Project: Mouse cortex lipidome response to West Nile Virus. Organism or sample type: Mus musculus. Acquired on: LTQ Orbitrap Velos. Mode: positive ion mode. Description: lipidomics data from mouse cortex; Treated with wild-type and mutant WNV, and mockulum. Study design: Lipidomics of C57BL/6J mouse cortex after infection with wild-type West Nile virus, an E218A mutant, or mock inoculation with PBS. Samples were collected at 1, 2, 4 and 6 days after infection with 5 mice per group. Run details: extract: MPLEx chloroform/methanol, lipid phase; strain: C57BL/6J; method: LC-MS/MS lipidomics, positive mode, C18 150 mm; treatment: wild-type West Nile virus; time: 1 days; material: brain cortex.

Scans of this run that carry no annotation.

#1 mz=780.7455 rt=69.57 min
big peaks (>30%): 574.601 600.596 602.864 618.700 639.474 720.688 762.704 | mid-size peaks (5-30%): 296.225 316.074 341.389 415.108 469.386 496.357 503.585 588.708 592.302 613.243 664.600 696.516 721.477 745.715 763.889

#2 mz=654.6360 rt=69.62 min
big peaks (>30%): 297.229 311.245 325.259 339.333 353.404 367.420 381.334 395.399 451.406 637.626 638.589 654.643 | mid-size peaks (5-30%): 241.196 267.173 271.318 283.301 409.315 423.376 437.469 572.633 595.406 636.669

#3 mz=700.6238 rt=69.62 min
big peaks (>30%): 95.086 102.026 109.101 130.094 135.117 138.134 153.125 208.818 290.257 409.231 456.021 562.410

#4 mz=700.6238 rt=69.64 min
big peaks (>30%): 670.665 682.968 683.670 684.895 | mid-size peaks (5-30%): 195.064 233.148 373.363 445.424 512.283 527.375 532.500 541.701 543.368 571.308 588.294 604.835 625.843 639.690 640.680 643.932 657.246 687.307

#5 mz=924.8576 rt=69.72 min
big peaks (>30%): 621.525 669.460 | mid-size peaks (5-30%): 597.611 645.461 906.177 907.130 | small peaks (<5%): 455.378 507.536 599.527 602.637 643.354 647.620 864.876 907.884

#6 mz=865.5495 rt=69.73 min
big peaks (>30%): 473.563 491.481 | mid-size peaks (5-30%): 307.339 340.049 439.382 584.643 594.542 609.645 611.056 643.727 709.657 741.471 769.733 777.468 783.611 819.399 820.788 827.815 828.833 846.856 847.964 848.641

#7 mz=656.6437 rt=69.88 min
big peaks (>30%): 452.506 639.290 | mid-size peaks (5-30%): 179.068 237.193 242.260 291.297 385.311 414.271 425.481 438.462 439.386 451.324 466.548 467.399 481.440 543.427 597.477 600.479 611.833 616.708 625.625 640.424

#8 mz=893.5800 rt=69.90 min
big peaks (>30%): 237.262 456.459 507.426 523.898 525.505 610.850 653.839 677.639 685.140 760.368 778.679 796.664 804.806 819.815 833.043 847.798 849.834 855.169 856.833 857.651 875.328 875.939

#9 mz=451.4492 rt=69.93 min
big peaks (>30%): 397.372 | mid-size peaks (5-30%): 377.355 379.315 | small peaks (<5%): 359.347 361.411 433.336

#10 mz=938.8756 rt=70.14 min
big peaks (>30%): 469.414 479.577 507.571 631.635 735.762 879.831 920.240 921.615 | mid-size peaks (5-30%): 525.419 635.579 655.602 683.742 693.658 749.849 791.845 805.818 853.857 865.062 878.767 907.957 910.246 922.595

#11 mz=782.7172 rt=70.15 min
big peaks (>30%): 602.598 620.753 723.615 | mid-size peaks (5-30%): 604.715 754.864 760.356 763.813 764.758 | small peaks (<5%): 444.353 523.502 565.555 590.644 599.409 756.923

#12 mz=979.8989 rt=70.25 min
big peaks (>30%): 649.610 650.575 651.612 674.652 694.562 695.622 | mid-size peaks (5-30%): 652.656 673.595 675.611 693.561 696.745 962.053 | small peaks (<5%): 628.823 676.488 922.098 961.004

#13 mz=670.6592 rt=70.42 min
big peaks (>30%): 452.519 453.404 653.587 670.668 | mid-size peaks (5-30%): 227.036 255.263 256.180 257.160 284.214 424.424 425.352 438.712 451.424 466.398 467.505 479.447 480.695 481.583 573.561 629.560 652.651 654.555

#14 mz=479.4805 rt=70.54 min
big peaks (>30%): 425.417 | mid-size peaks (5-30%): 387.408 389.473 405.387 407.392 426.412 461.320 479.479

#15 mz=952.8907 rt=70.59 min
big peaks (>30%): 649.548 669.508 | mid-size peaks (5-30%): 451.523 483.410 497.600 507.674 625.631 627.696 630.615 631.552 671.650 845.729 875.696 905.771 934.712 935.871 | small peaks (<5%): 479.561 535.583 629.537 650.663 697.562 763.915

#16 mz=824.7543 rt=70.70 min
big peaks (>30%): 524.274 525.449 550.513 551.477 552.558 553.629 579.504 | mid-size peaks (5-30%): 483.431 549.622 578.483 791.871 806.912 807.795 | small peaks (<5%): 409.435 496.219 538.697 565.693 649.597 677.579 716.936 783.006 797.542

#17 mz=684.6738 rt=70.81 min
big peaks (>30%): 424.429 425.391 429.158 430.075 452.486 453.484 667.636 | mid-size peaks (5-30%): 269.201 270.271 271.228 283.194 297.282 298.276 299.237 341.103 354.988 355.988 439.498 467.486 481.484 666.708 668.763

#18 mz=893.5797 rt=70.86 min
big peaks (>30%): 501.591 519.544 | mid-size peaks (5-30%): 340.066 875.548 876.479 | small peaks (<5%): 347.370

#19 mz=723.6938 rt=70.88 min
big peaks (>30%): 364.254 664.526 679.701 681.591 706.597 707.655 | mid-size peaks (5-30%): 330.237 332.256 354.183 355.267 361.315 439.861 453.526 468.240 553.606 583.618 599.490 611.674 626.569 637.397 700.301 715.014

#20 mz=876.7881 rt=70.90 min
big peaks (>30%): 576.613 577.448 579.607 602.604 603.593 859.723 | mid-size peaks (5-30%): 465.463 552.409 553.589 575.639 578.636 601.508 604.545 621.572 778.432 791.085 800.730 818.852 824.321 841.738 857.638 858.816

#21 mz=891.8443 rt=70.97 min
big peaks (>30%): 621.555 635.604 873.618 | mid-size peaks (5-30%): 313.372 437.719 439.451 469.431 534.580 565.721 577.377 587.640 625.613 649.706 661.693 724.726 730.592 804.522 832.573 855.283 855.899 864.640 875.046

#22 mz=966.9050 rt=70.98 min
big peaks (>30%): 95.085 109.101 171.100 230.860 255.232 280.151 283.263 297.281 311.293 479.481 507.514 535.545 710.414 782.440 799.456 948.959 | mid-size peaks (5-30%): 97.101 391.815 575.203 606.648 735.202 834.448

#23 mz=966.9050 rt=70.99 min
big peaks (>30%): 469.474 535.706 679.771 709.504 710.548 721.765 763.853 777.833 879.219 948.007 949.151 949.999 | mid-size peaks (5-30%): 479.568 483.479 497.401 651.664 684.511 686.582 805.726 910.338 911.213 931.807

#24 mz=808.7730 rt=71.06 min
big peaks (>30%): 613.542 628.646 646.737 790.954 | mid-size peaks (5-30%): 183.927 312.111 324.117 442.998 554.269 556.290 583.696 590.512 625.634 630.682 749.525

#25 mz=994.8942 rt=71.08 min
big peaks (>30%): 423.449 451.516 479.512 507.564 581.495 595.566 609.486 749.767 777.774 791.817 805.880 819.668 833.789 847.854 931.910 976.176 977.092 | mid-size peaks (5-30%): 437.433 553.490 861.677 935.032 978.063

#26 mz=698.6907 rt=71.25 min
big peaks (>30%): 283.259 284.236 311.274 312.285 424.440 425.420 451.479 452.481 453.456 481.526 | mid-size peaks (5-30%): 255.198 285.264 298.314 313.279 340.366 423.443 438.519 439.447 466.476 467.504 480.522 681.582

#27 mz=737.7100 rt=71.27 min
big peaks (>30%): 184.073 185.076 186.077 | mid-size peaks (5-30%): 125.000 130.051 229.001 330.304 439.474 506.043 513.384 581.077 | small peaks (<5%): 309.906

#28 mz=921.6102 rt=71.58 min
big peaks (>30%): 529.557 547.560 | mid-size peaks (5-30%): 340.034 902.910 903.868 904.752 | small peaks (<5%): 884.986

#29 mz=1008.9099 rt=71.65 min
big peaks (>30%): 451.403 507.582 539.451 567.480 595.574 623.656 721.739 735.757 749.802 805.736 833.971 904.037 926.918 989.955 991.158 992.069 | mid-size peaks (5-30%): 311.335 693.622 763.700 777.828 791.822 819.864

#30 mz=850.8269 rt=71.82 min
big peaks (>30%): 551.547 577.598 832.815 833.900 | mid-size peaks (5-30%): 549.585 579.664 665.584 715.683 | small peaks (<5%): 235.008 409.444 429.356 451.507 465.484 479.675 638.617 716.457 803.371

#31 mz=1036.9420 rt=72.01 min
big peaks (>30%): 423.496 451.429 465.467 479.504 595.498 623.605 651.644 749.679 777.768 791.778 805.795 819.807 833.894 847.866 861.879 875.743 889.920 1019.090 1020.027 | mid-size peaks (5-30%): 609.609 735.703 763.674

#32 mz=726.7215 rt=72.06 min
big peaks (>30%): 109.101 283.264 284.264 285.268 311.294 312.297 313.300 334.876 339.328 340.327 341.332 363.290 424.423 425.424 438.436 452.454 453.455 480.487 481.492 | mid-size peaks (5-30%): 369.347 404.737 674.384

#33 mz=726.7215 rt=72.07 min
big peaks (>30%): 284.218 311.246 312.262 313.251 340.314 424.430 425.436 451.453 452.448 453.467 480.503 481.474 | mid-size peaks (5-30%): 283.218 326.329 339.314 341.298 396.398 423.388 438.436 466.465 467.469 479.500

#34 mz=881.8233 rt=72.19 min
big peaks (>30%): 578.580 579.545 580.572 581.586 582.550 607.559 608.563 | mid-size peaks (5-30%): 552.569 553.547 577.652 606.624 864.012 864.813 | small peaks (<5%): 551.599 554.613 605.600

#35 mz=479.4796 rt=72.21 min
big peaks (>30%): 425.446 | mid-size peaks (5-30%): 405.421 407.286 426.475 461.366 | small peaks (<5%): 387.361 462.352

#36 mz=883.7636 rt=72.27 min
big peaks (>30%): 599.544 601.536 627.555 | mid-size peaks (5-30%): 577.517 579.641 600.494 602.505 605.665 628.573 | small peaks (<5%): 573.595 866.037

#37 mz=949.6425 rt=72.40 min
big peaks (>30%): 557.646 575.677 | mid-size peaks (5-30%): 339.995 895.794 931.105 932.050 932.756 | small peaks (<5%): 297.230 333.391 431.668 461.537 473.741 662.786 667.483 693.458 740.674 770.635 879.023 889.932 893.789 912.785 913.766

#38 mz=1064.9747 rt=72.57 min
big peaks (>30%): 1047.087 | mid-size peaks (5-30%): 289.705 292.689 501.090 558.607 596.223 933.619 945.403 1006.293 1027.032 1034.968 1036.315 1048.143 | small peaks (<5%): 637.504 808.305 861.901 1004.447 1005.081 1019.068

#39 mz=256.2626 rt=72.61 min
big peaks (>30%): 238.124 239.126 | mid-size peaks (5-30%): 112.055 137.148 168.033 172.211 195.200 196.109 198.021 199.251 213.194 214.035 221.181 223.913 228.171 | small peaks (<5%): 138.826 165.202 170.932 197.232 203.200 210.137 220.228

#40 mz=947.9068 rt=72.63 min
big peaks (>30%): 551.517 947.902 | mid-size peaks (5-30%): 311.340 437.276 479.502 493.429 519.079 608.533 623.545 696.375 745.924 815.086 817.894 866.828 873.525 887.668 888.600 921.029 929.916 930.770 931.777 938.641

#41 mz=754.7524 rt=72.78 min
big peaks (>30%): 311.301 312.282 339.259 340.284 341.297 367.400 368.314 369.328 396.434 423.448 424.499 425.424 438.449 451.474 452.440 453.454 480.526 481.476 | mid-size peaks (5-30%): 397.487 439.495 466.552 479.557

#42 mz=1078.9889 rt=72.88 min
big peaks (>30%): 1019.043 1061.120 1062.043 | mid-size peaks (5-30%): 535.931 665.812 686.889 697.321 710.628 796.694 815.590 822.448 909.161 962.969 977.323 979.155 998.065 1006.998 1022.807 1033.167 1037.027 1047.151 1049.221

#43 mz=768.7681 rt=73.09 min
big peaks (>30%): 627.567 | mid-size peaks (5-30%): 353.346 354.397 382.386 438.357 452.545 750.671 751.702 | small peaks (<5%): 341.374 396.404 424.505 453.543 481.564 495.432

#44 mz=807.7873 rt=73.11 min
big peaks (>30%): 184.073 | mid-size peaks (5-30%): 185.076 439.174 | small peaks (<5%): 201.185 221.015 581.490

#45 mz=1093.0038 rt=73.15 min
big peaks (>30%): 668.774 754.756 834.016 861.975 1013.038 1057.373 1075.274 | mid-size peaks (5-30%): 306.376 348.314 479.469 721.784 730.682 733.739 796.917 832.769 1051.190 1059.886 1077.656

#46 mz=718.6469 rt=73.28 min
big peaks (>30%): 577.737 700.789 701.770 | mid-size peaks (5-30%): 239.074 452.112 462.191 471.515 492.507 504.474 507.363 510.347 569.468 570.518 579.522 588.524 616.713 644.805 657.468 660.227 664.748 682.782 683.834

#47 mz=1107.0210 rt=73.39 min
big peaks (>30%): 665.460 952.978 1062.150 1078.164 1089.344 1090.117 | mid-size peaks (5-30%): 256.090 312.302 353.378 451.544 583.315 777.922 796.723 842.922 845.005 923.558 1061.392 1064.086 1071.100 1093.278

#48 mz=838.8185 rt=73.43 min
big peaks (>30%): 537.575 740.859 791.644 821.039 | mid-size peaks (5-30%): 184.007 289.211 359.347 516.960 571.522 573.424 653.697 693.860 718.613 751.840 754.717 761.474 773.657 779.625 803.587 807.918 812.024 821.766

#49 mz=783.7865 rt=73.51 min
big peaks (>30%): 184.073 | mid-size peaks (5-30%): 146.982 185.077 | small peaks (<5%): 138.888 181.869 225.141 246.112 251.874 263.077 310.217 384.820 539.950 643.758

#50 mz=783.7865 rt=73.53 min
big peaks (>30%): 184.068 724.532 | mid-size peaks (5-30%): 339.280 387.177 395.421 600.644 603.696 643.791 669.742 673.912 709.879 713.988 723.451 725.176 765.794 781.247 | small peaks (<5%): 480.533 519.425 599.648 602.931 621.887 685.531

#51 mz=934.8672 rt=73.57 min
big peaks (>30%): 661.700 663.634 | mid-size peaks (5-30%): 521.494 535.523 549.472 577.499 605.627 607.602 633.681 635.739 649.752 675.758 689.675 691.730 917.011 917.975 918.969 | small peaks (<5%): 507.592 563.664 677.665

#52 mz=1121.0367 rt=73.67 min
big peaks (>30%): 252.783 368.323 437.329 630.629 665.700 684.532 698.449 819.639 833.740 896.767 976.287 1035.119 1061.220 1078.852 1084.252 1092.025 1102.373 1103.433 1104.210 1112.538 | mid-size peaks (5-30%): 498.663 763.949

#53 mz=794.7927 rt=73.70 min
big peaks (>30%): 353.295 354.307 381.452 382.430 396.417 409.426 423.486 438.442 452.492 465.559 479.502 508.576 | mid-size peaks (5-30%): 325.359 367.398 368.424 395.435 437.439 466.480 654.718 669.952 765.681 777.870

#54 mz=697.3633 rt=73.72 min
big peaks (>30%): 311.267 599.679 637.500 655.298 678.818 679.734 | mid-size peaks (5-30%): 323.302 325.261 337.337 339.956 417.446 425.342 443.386 539.143 553.047 565.573 573.642 609.622 618.762 661.648 668.679 669.706

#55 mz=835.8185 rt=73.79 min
big peaks (>30%): 183.988 776.670 777.772 817.715 818.754 822.232 | mid-size peaks (5-30%): 169.150 356.672 419.459 437.093 471.325 473.326 508.447 515.545 627.756 645.663 650.761 669.491 798.915 799.870 804.891 831.989

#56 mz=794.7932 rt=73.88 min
big peaks (>30%): 325.250 507.385 653.315 | mid-size peaks (5-30%): 291.115 297.200 311.257 353.413 409.450 451.525 507.996 509.495 521.775 535.605 549.439 614.678 632.788 664.207 703.883 735.528 736.229 764.998 776.404

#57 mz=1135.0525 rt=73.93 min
big peaks (>30%): 774.451 1079.023 1117.135 | mid-size peaks (5-30%): 243.159 325.341 367.411 423.496 447.257 665.576 693.773 752.831 777.861 856.687 977.056 1037.010 1087.041 1107.251 1118.191 | small peaks (<5%): 297.199 507.664 1035.212

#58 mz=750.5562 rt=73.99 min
big peaks (>30%): 390.259 652.584 707.143 715.560 732.489 | mid-size peaks (5-30%): 310.138 331.170 356.137 361.310 365.222 366.385 419.276 505.765 506.573 603.776 609.535 653.667 662.433 692.030 714.450 733.385 741.248

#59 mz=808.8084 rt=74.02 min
big peaks (>30%): 367.452 368.370 395.399 396.447 423.462 424.420 451.462 452.489 479.480 480.544 508.511 | mid-size peaks (5-30%): 339.333 340.352 353.388 381.471 382.385 438.516 466.545 493.582 494.598 507.572 792.856

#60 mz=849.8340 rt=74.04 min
big peaks (>30%): 832.764 849.841 | mid-size peaks (5-30%): 233.230 259.130 493.197 578.588 619.996 751.739 773.569 789.708 813.620 814.436 818.052 822.961 827.593 832.029 | small peaks (<5%): 553.452 632.585 642.662 792.009 823.753 845.085
